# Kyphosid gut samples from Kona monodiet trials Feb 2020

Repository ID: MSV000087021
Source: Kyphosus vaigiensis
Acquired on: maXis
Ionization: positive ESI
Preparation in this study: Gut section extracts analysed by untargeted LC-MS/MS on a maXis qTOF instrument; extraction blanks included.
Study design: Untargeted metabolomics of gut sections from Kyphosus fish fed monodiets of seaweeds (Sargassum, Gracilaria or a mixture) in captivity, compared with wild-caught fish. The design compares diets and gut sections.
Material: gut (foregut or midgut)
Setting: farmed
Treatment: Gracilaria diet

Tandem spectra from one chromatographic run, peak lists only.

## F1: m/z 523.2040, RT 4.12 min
# Product m/z | RelativeIntensity (%)
343.1651 | 100
464.2174 | 55
209.0565 | 39
344.1676 | 35
465.2246 | 32
86.0865 | 22
199.1769 | 21
124.0676 | 20
187.1037 | 19
216.0306 | 18

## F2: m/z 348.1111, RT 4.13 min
# Product m/z | RelativeIntensity (%)
135.0741 | 100
181.0818 | 64
163.0702 | 62
288.0902 | 49
137.0896 | 44
136.0768 | 17
126.0152 | 10
289.0966 | 8
110.0634 | 6
182.0854 | 6

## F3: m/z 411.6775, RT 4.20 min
# Product m/z | RelativeIntensity (%)
343.1650 | 100
344.1679 | 18
237.1326 | 11
136.0692 | 10
299.1404 | 9
84.0711 | 9
297.1246 | 8
124.0710 | 7
123.0611 | 6
236.0651 | 6

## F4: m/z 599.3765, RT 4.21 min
# Product m/z | RelativeIntensity (%)
284.1958 | 100
203.0994 | 94
227.1731 | 52
199.1766 | 43
369.2859 | 26
86.0874 | 16
285.1985 | 13
143.1125 | 13
229.1540 | 12
397.2822 | 9

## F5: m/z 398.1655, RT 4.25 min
# Product m/z | RelativeIntensity (%)
182.0461 | 100
266.1045 | 97
248.0948 | 29
343.1646 | 16
297.1193 | 16
123.0622 | 16
183.0475 | 12
256.1190 | 10
211.1210 | 10
115.9515 | 10

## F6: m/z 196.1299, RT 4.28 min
# Product m/z | RelativeIntensity (%)
196.1300 | 100
167.0895 | 35
154.1173 | 20
125.0778 | 15
166.0826 | 11
126.0860 | 11
152.1010 | 10
136.1062 | 10
178.1181 | 9
91.0451 | 8

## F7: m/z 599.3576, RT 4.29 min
# Product m/z | RelativeIntensity (%)
199.1768 | 100
300.1183 | 96
284.1955 | 88
227.1730 | 73
86.0875 | 62
413.2018 | 49
385.2088 | 40
369.2858 | 22
282.1076 | 19
143.1125 | 17

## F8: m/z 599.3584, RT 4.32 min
# Product m/z | RelativeIntensity (%)
199.1771 | 100
300.1187 | 82
284.1957 | 77
227.1726 | 66
413.2031 | 53
86.0874 | 45
385.2080 | 34
369.2850 | 18
200.1808 | 16
143.1122 | 15

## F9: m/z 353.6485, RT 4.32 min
# Product m/z | RelativeIntensity (%)
122.0531 | 100
297.1209 | 57
123.0599 | 33
285.1227 | 28
94.0567 | 26
124.0685 | 15
284.1136 | 14
344.1764 | 12
346.1864 | 12
108.0367 | 11

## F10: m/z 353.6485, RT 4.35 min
# Product m/z | RelativeIntensity (%)
122.0534 | 100
297.1228 | 61
123.0602 | 38
94.0564 | 29
285.1219 | 17
180.0981 | 15
171.0802 | 15
317.1541 | 15
331.1662 | 14
124.0681 | 14

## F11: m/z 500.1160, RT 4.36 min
# Product m/z | RelativeIntensity (%)
418.1431 | 100
419.1448 | 23
420.1551 | 15
372.1376 | 12
360.1364 | 5
314.1479 | 4
374.1502 | 3
421.1573 | 3
356.1429 | 3
326.1563 | 3

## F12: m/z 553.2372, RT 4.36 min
# Product m/z | RelativeIntensity (%)
173.0877 | 100
464.2173 | 99
465.2228 | 52
450.2028 | 33
345.1470 | 32
253.0811 | 17
285.1210 | 11
436.1870 | 9
452.2146 | 9
346.1477 | 8

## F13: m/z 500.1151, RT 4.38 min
# Product m/z | RelativeIntensity (%)
418.1426 | 100
419.1463 | 22
420.1566 | 14
372.1355 | 13
314.1440 | 7
421.1584 | 4
360.1340 | 4

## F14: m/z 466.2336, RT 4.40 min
# Product m/z | RelativeIntensity (%)
344.1724 | 100
285.1595 | 31
345.1760 | 27
343.1645 | 15
286.1615 | 8
466.2333 | 8
271.1427 | 5
346.1757 | 3

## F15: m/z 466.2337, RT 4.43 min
# Product m/z | RelativeIntensity (%)
344.1729 | 100
285.1594 | 25
345.1754 | 21
343.1637 | 15
466.2328 | 7
271.1395 | 5
286.1620 | 4
120.0730 | 4
386.1165 | 4
121.0817 | 4

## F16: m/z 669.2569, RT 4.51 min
# Product m/z | RelativeIntensity (%)
464.2180 | 100
465.2219 | 51
450.2055 | 20
587.2833 | 18
466.2239 | 10
669.2642 | 9
588.2927 | 8
299.1380 | 7
286.1305 | 6
343.1607 | 5

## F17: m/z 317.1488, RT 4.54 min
# Product m/z | RelativeIntensity (%)
148.0706 | 100
194.0780 | 67
166.0815 | 55
176.0661 | 29
134.0536 | 29
136.0695 | 14
106.0578 | 13
149.0733 | 12
195.0816 | 9
174.0877 | 7

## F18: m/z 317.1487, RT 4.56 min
# Product m/z | RelativeIntensity (%)
148.0707 | 100
166.0825 | 84
194.0779 | 72
134.0540 | 31
176.0671 | 27
106.0581 | 15
195.0817 | 14
136.0676 | 13
132.0748 | 12
149.0766 | 10

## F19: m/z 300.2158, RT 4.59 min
# Product m/z | RelativeIntensity (%)
85.0191 | 100
300.2163 | 28
241.1412 | 19
144.0963 | 11

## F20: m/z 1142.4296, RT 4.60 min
# Product m/z | RelativeIntensity (%)
159.0871 | 100
243.1301 | 38
130.0594 | 30
102.0468 | 21
120.0743 | 19
261.1413 | 16
86.0872 | 14
160.0887 | 12
132.0968 | 11
259.0916 | 11

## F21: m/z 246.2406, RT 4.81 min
# Product m/z | RelativeIntensity (%)
246.2414 | 100
228.2304 | 19
88.0677 | 12
202.2128 | 7
106.0802 | 5
102.0834 | 4

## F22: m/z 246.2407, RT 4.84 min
# Product m/z | RelativeIntensity (%)
246.2400 | 100
228.2300 | 24
88.0672 | 9
106.0782 | 8
202.2132 | 7
102.0820 | 4
229.2354 | 2
184.2002 | 2

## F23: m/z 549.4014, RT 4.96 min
# Product m/z | RelativeIntensity (%)
549.4017 | 100
413.3094 | 7
175.1136 | 7
86.0879 | 4
531.3870 | 3
185.1283 | 3
496.3579 | 3
213.1578 | 3
395.2963 | 3

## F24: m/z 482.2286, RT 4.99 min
# Product m/z | RelativeIntensity (%)
359.1608 | 100
358.1521 | 52
331.1628 | 42
450.2695 | 42
325.2515 | 32
283.2409 | 30
201.1601 | 29
360.1619 | 28
271.1435 | 23
299.1376 | 21

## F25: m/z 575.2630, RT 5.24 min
# Product m/z | RelativeIntensity (%)
575.2628 | 100
142.9334 | 28
492.3376 | 6
184.0714 | 5
164.9182 | 4
397.1955 | 3

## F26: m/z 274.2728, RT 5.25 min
# Product m/z | RelativeIntensity (%)
274.2725 | 100
256.2622 | 17
106.0787 | 8
88.0670 | 6
102.0823 | 4
230.2483 | 3
257.2643 | 3
103.0859 | 1
107.0798 | 1

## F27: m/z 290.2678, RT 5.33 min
# Product m/z | RelativeIntensity (%)
242.2450 | 100
290.2666 | 39
88.0670 | 28
243.2485 | 16
118.0797 | 13
272.2571 | 7
122.0751 | 4

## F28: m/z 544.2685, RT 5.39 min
# Product m/z | RelativeIntensity (%)
544.2674 | 100
461.3235 | 21
443.3118 | 9
462.3289 | 9
542.2531 | 4
444.3166 | 3
142.9316 | 1
425.3022 | 1
479.3323 | 1

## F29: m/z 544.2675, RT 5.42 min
# Product m/z | RelativeIntensity (%)
544.2682 | 100
461.3242 | 90
462.3282 | 35
443.3114 | 15
444.3176 | 7
463.3265 | 6
413.3023 | 5
542.2567 | 4
142.9321 | 3

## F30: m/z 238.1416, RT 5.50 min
# Product m/z | RelativeIntensity (%)
178.1185 | 100
136.1059 | 23
148.0717 | 11
109.0572 | 9
179.1218 | 9
238.1411 | 8
119.0781 | 6
137.0899 | 6
108.0736 | 4
150.1235 | 4

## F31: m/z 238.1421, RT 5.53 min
# Product m/z | RelativeIntensity (%)
178.1183 | 100
136.1060 | 23
148.0703 | 17
109.0575 | 11
238.1435 | 11
179.1243 | 7
150.1244 | 5
121.0827 | 4
119.0772 | 4
137.0913 | 4

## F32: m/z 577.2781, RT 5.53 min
# Product m/z | RelativeIntensity (%)
577.2789 | 100
142.9329 | 11
457.3311 | 1
458.3347 | 1
575.2653 | 1
401.3034 | 1

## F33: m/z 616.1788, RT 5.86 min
# Product m/z | RelativeIntensity (%)
616.1755 | 100
557.1644 | 38
540.0035 | 13
558.1658 | 10
614.1815 | 7
547.2631 | 6
559.2707 | 6
477.9786 | 6
199.0167 | 6
455.9819 | 5

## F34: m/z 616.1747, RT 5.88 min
# Product m/z | RelativeIntensity (%)
616.1765 | 100
557.1650 | 39
558.1668 | 15
540.0081 | 10
559.2679 | 9
614.1846 | 8
558.0240 | 8
439.3130 | 8
199.0165 | 8
164.9171 | 8

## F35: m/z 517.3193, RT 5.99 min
# Product m/z | RelativeIntensity (%)
401.3411 | 100
402.3445 | 31
215.1767 | 13
201.1603 | 9
203.1766 | 9
243.2085 | 7
161.1275 | 7
189.1600 | 6
257.2242 | 6
149.1273 | 6

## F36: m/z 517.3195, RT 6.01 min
# Product m/z | RelativeIntensity (%)
401.3411 | 100
402.3445 | 29
215.1765 | 14
201.1606 | 10
203.1761 | 9
189.1600 | 8
243.2087 | 7
161.1279 | 7
257.2243 | 7
175.1438 | 6

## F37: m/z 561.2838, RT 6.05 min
# Product m/z | RelativeIntensity (%)
561.2827 | 100
142.9334 | 16
147.9984 | 1
528.3110 | 1
160.9445 | 1
559.2614 | 1
529.3129 | 1

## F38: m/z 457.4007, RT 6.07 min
# Product m/z | RelativeIntensity (%)
457.4003 | 100
116.0636 | 35
398.3266 | 34
158.0763 | 26
380.3156 | 20
399.3307 | 11
381.3192 | 6
112.0686 | 5
117.0665 | 3
354.3369 | 3

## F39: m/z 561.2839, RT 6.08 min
# Product m/z | RelativeIntensity (%)
561.2831 | 100
142.9329 | 14
526.2971 | 1
528.3140 | 1
160.9448 | 1
559.2705 | 1
147.9972 | 1

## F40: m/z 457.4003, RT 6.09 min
# Product m/z | RelativeIntensity (%)
457.4002 | 100
116.0635 | 42
398.3265 | 35
158.0763 | 23
380.3159 | 20
399.3292 | 9
112.0683 | 6
381.3183 | 6
114.0473 | 2
334.3096 | 2

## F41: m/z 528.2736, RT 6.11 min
# Product m/z | RelativeIntensity (%)
528.2713 | 100
341.3093 | 3

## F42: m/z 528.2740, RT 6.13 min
# Product m/z | RelativeIntensity (%)
528.2736 | 100
245.0470 | 2
526.2557 | 2
165.0824 | 1

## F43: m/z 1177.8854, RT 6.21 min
# Product m/z | RelativeIntensity (%)
357.2787 | 100
358.2819 | 27
375.2891 | 12
339.2679 | 3
359.2851 | 3
376.2926 | 3

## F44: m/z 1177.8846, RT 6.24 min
# Product m/z | RelativeIntensity (%)
357.2788 | 100
358.2819 | 32
375.2891 | 13
339.2678 | 4
359.2849 | 4
376.2924 | 4

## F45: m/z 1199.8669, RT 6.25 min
# Product m/z | RelativeIntensity (%)
415.2819 | 100
416.2854 | 26
433.2923 | 19
434.2961 | 5
807.5736 | 5
417.2885 | 4

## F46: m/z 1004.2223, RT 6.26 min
# Product m/z | RelativeIntensity (%)
415.2820 | 100
416.2853 | 28
433.2919 | 23
434.2949 | 6
417.2878 | 4
807.5734 | 4
611.4265 | 3

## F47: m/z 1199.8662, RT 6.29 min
# Product m/z | RelativeIntensity (%)
415.2820 | 100
416.2855 | 26
433.2927 | 21
807.5735 | 6
434.2957 | 5
417.2889 | 4
808.5757 | 3

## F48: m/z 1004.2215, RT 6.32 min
# Product m/z | RelativeIntensity (%)
415.2827 | 100
433.2920 | 25
416.2854 | 23
434.2986 | 6
357.2795 | 4
417.2863 | 3

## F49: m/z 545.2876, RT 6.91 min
# Product m/z | RelativeIntensity (%)
142.9332 | 100
545.2875 | 77
144.9289 | 4
543.2787 | 4
160.9448 | 4

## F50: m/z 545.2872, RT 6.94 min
# Product m/z | RelativeIntensity (%)
142.9326 | 100
545.2880 | 75
144.9286 | 7
160.9441 | 4
543.2694 | 4

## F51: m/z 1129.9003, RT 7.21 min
# Product m/z | RelativeIntensity (%)
359.2941 | 100
360.2972 | 27
341.2835 | 14
323.2719 | 4
342.2875 | 4
361.3003 | 3
195.1346 | 3

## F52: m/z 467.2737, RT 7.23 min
# Product m/z | RelativeIntensity (%)
421.2708 | 100
422.2731 | 38
294.3163 | 35
90.9675 | 9
295.3236 | 8
368.3521 | 6
439.2746 | 6
312.3266 | 6
423.2798 | 5

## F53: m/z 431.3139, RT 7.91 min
# Product m/z | RelativeIntensity (%)
431.3139 | 100
90.9681 | 12
373.2152 | 9
158.9594 | 6

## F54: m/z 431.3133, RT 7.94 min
# Product m/z | RelativeIntensity (%)
431.3135 | 100
373.2102 | 26
374.2120 | 6
158.9558 | 6
90.9677 | 5

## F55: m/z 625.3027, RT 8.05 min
# Product m/z | RelativeIntensity (%)
622.0289 | 100
623.0322 | 28
540.0057 | 13
477.9885 | 5
625.3027 | 5
558.0176 | 4
475.9922 | 3

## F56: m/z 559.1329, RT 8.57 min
# Product m/z | RelativeIntensity (%)
559.1306 | 100
184.8820 | 15
242.8410 | 5

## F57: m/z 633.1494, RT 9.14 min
# Product m/z | RelativeIntensity (%)
633.1479 | 100
184.8871 | 3
158.9619 | 2
357.0619 | 2
162.9032 | 2
127.0346 | 2

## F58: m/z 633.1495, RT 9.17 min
# Product m/z | RelativeIntensity (%)
633.1495 | 100
145.0432 | 8
264.2690 | 7
127.0318 | 6
184.8824 | 6
284.8115 | 5
163.0538 | 5

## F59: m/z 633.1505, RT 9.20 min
# Product m/z | RelativeIntensity (%)
633.1497 | 100
145.0440 | 10
264.2689 | 4
284.8116 | 3

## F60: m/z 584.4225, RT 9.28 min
# Product m/z | RelativeIntensity (%)
145.0954 | 100
221.1503 | 90
504.3597 | 88
157.0957 | 74
159.1114 | 66
352.2399 | 58
165.0863 | 56
119.0782 | 47
505.3650 | 47
133.0945 | 47

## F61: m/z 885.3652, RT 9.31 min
# Product m/z | RelativeIntensity (%)
885.3699 | 100
119.0788 | 54
767.2900 | 53
807.3187 | 41
689.2452 | 34
768.2911 | 34
649.2139 | 29
808.3257 | 22
571.1685 | 13
690.2460 | 11

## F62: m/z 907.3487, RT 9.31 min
# Product m/z | RelativeIntensity (%)
907.3502 | 100
283.0190 | 7

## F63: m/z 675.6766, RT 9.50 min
# Product m/z | RelativeIntensity (%)
338.3409 | 100
184.0693 | 35
321.3135 | 26
339.3441 | 23
303.3044 | 13
322.3151 | 7
149.1279 | 6
97.0924 | 5
121.0939 | 5
111.1095 | 5

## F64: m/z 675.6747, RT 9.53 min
# Product m/z | RelativeIntensity (%)
184.0694 | 100
338.3410 | 79
321.3159 | 19
339.3436 | 16
303.3043 | 10
322.3222 | 8
304.3094 | 5
149.1255 | 5
163.1445 | 4
121.0942 | 4

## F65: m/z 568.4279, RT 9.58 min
# Product m/z | RelativeIntensity (%)
145.0955 | 100
119.0786 | 68
133.0948 | 67
157.0961 | 66
159.1118 | 56
171.1121 | 52
197.1286 | 51
173.1279 | 50
185.1287 | 45
209.1290 | 45

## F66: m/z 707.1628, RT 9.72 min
# Product m/z | RelativeIntensity (%)
707.1674 | 100
184.0678 | 21
284.8137 | 5
356.0705 | 4
361.0228 | 4
704.5765 | 4

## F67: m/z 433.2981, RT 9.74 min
# Product m/z | RelativeIntensity (%)
229.0002 | 100
197.0081 | 75
178.9967 | 63
213.0040 | 63
194.9926 | 50
214.9818 | 49
180.9771 | 41
210.9881 | 33
247.0111 | 32
229.9988 | 28

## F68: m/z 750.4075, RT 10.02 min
# Product m/z | RelativeIntensity (%)
709.3812 | 100
711.3801 | 56
710.3860 | 49
712.3823 | 22
189.0852 | 11
713.3901 | 3

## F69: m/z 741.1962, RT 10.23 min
# Product m/z | RelativeIntensity (%)
299.0600 | 100
359.0275 | 73
149.0392 | 49
281.0513 | 42
415.0373 | 39
239.0941 | 38
167.0501 | 35
225.0412 | 32
355.0682 | 31
341.0148 | 23

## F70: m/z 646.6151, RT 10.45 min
# Product m/z | RelativeIntensity (%)
264.2662 | 100
265.2711 | 27
282.2785 | 18
290.2811 | 15
252.2675 | 12
628.5972 | 9
283.2832 | 8
610.5939 | 4
266.2819 | 4
537.2794 | 4

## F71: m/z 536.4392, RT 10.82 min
# Product m/z | RelativeIntensity (%)
264.2670 | 100
444.3759 | 34
282.2800 | 33
121.0950 | 30
119.0787 | 29
159.1112 | 27
157.0959 | 26
147.1107 | 24
171.1112 | 24
145.0955 | 23

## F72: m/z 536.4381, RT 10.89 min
# Product m/z | RelativeIntensity (%)
119.0783 | 100
444.3741 | 99
171.1126 | 83
145.0946 | 82
121.0947 | 76
157.0959 | 76
159.1130 | 68
175.1441 | 63
173.1276 | 58
209.1294 | 57

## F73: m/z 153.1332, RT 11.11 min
# Product m/z | RelativeIntensity (%)
153.1334 | 100
125.1011 | 12
96.0717 | 7
111.0842 | 4
98.0754 | 3

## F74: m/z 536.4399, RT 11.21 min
# Product m/z | RelativeIntensity (%)
444.3763 | 100
171.1123 | 91
119.0785 | 83
133.0952 | 72
159.1124 | 68
157.0958 | 66
105.0626 | 64
145.0959 | 63
121.0943 | 62
161.1277 | 61

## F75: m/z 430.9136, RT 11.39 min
# Product m/z | RelativeIntensity (%)
158.9588 | 100
90.9677 | 73
226.9492 | 53
361.1119 | 25
184.8825 | 11
161.0122 | 7
429.3212 | 6

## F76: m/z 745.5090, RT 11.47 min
# Product m/z | RelativeIntensity (%)
83.0512 | 100
226.9499 | 18
200.9518 | 14
685.4447 | 11
158.9590 | 9
216.9193 | 8
90.9669 | 8
270.9765 | 8
336.9279 | 7
649.5179 | 6

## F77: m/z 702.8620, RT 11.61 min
# Product m/z | RelativeIntensity (%)
226.9488 | 100
158.9590 | 25
362.9241 | 10
90.9664 | 8
227.9544 | 5
430.9138 | 4
294.9404 | 3
200.9507 | 3

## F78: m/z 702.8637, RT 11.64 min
# Product m/z | RelativeIntensity (%)
226.9493 | 100
158.9592 | 27
362.9266 | 14
227.9540 | 8
90.9694 | 6
430.9118 | 5
294.9399 | 3

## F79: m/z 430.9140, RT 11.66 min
# Product m/z | RelativeIntensity (%)
158.9594 | 100
90.9680 | 61
226.9493 | 35
361.1110 | 6
347.0955 | 4
159.9617 | 3

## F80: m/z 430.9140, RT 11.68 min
# Product m/z | RelativeIntensity (%)
158.9598 | 100
90.9678 | 67
226.9489 | 53
361.1114 | 13
429.3138 | 4
184.8858 | 4
227.9500 | 3
162.0463 | 3

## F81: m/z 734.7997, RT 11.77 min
# Product m/z | RelativeIntensity (%)
226.9493 | 100
158.9592 | 26
362.9251 | 13
90.9683 | 6
294.9385 | 6
430.9106 | 3
227.9526 | 3

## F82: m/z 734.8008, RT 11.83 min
# Product m/z | RelativeIntensity (%)
226.9487 | 100
158.9580 | 23
362.9250 | 12
294.9352 | 6
430.9135 | 5
90.9684 | 4
227.9516 | 3

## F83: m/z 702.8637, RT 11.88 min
# Product m/z | RelativeIntensity (%)
226.9496 | 100
158.9595 | 27
362.9236 | 13
90.9676 | 7
430.9133 | 6
227.9532 | 4
294.9374 | 4

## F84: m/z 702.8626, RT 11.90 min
# Product m/z | RelativeIntensity (%)
226.9488 | 100
158.9591 | 28
362.9253 | 11
90.9676 | 8
227.9536 | 4
294.9398 | 4
430.9141 | 3

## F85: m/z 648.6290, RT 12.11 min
# Product m/z | RelativeIntensity (%)
264.2659 | 100
265.2708 | 21
282.2763 | 16
252.2668 | 14
226.9487 | 10
630.6147 | 7
631.6207 | 5
158.9593 | 5
253.2701 | 4
347.0963 | 4

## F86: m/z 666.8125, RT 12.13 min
# Product m/z | RelativeIntensity (%)
226.9485 | 100
158.9586 | 43
90.9671 | 11
362.9243 | 7
227.9509 | 5

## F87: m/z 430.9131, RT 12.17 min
# Product m/z | RelativeIntensity (%)
158.9589 | 100
90.9678 | 75
226.9480 | 33
361.1096 | 5

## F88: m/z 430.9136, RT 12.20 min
# Product m/z | RelativeIntensity (%)
158.9587 | 100
90.9680 | 80
226.9480 | 39
361.1103 | 5

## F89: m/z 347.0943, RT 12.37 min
# Product m/z | RelativeIntensity (%)
347.0947 | 100
329.0859 | 3

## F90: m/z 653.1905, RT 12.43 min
# Product m/z | RelativeIntensity (%)
653.1902 | 100
347.0953 | 42
226.9484 | 34
200.9486 | 28
336.9255 | 12
158.9598 | 12
174.9495 | 9
329.0871 | 7
348.0961 | 6
310.9283 | 6

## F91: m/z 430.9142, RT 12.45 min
# Product m/z | RelativeIntensity (%)
158.9591 | 100
90.9677 | 67
226.9483 | 39

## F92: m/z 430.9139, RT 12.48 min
# Product m/z | RelativeIntensity (%)
158.9592 | 100
90.9678 | 76
226.9489 | 36

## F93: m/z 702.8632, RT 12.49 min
# Product m/z | RelativeIntensity (%)
226.9488 | 100
158.9590 | 24
362.9255 | 19
430.9129 | 7
90.9677 | 6
294.9363 | 4
227.9522 | 4

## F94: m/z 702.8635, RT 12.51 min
# Product m/z | RelativeIntensity (%)
226.9489 | 100
158.9591 | 27
362.9255 | 15
90.9675 | 8
430.9127 | 7
294.9397 | 4
227.9538 | 4
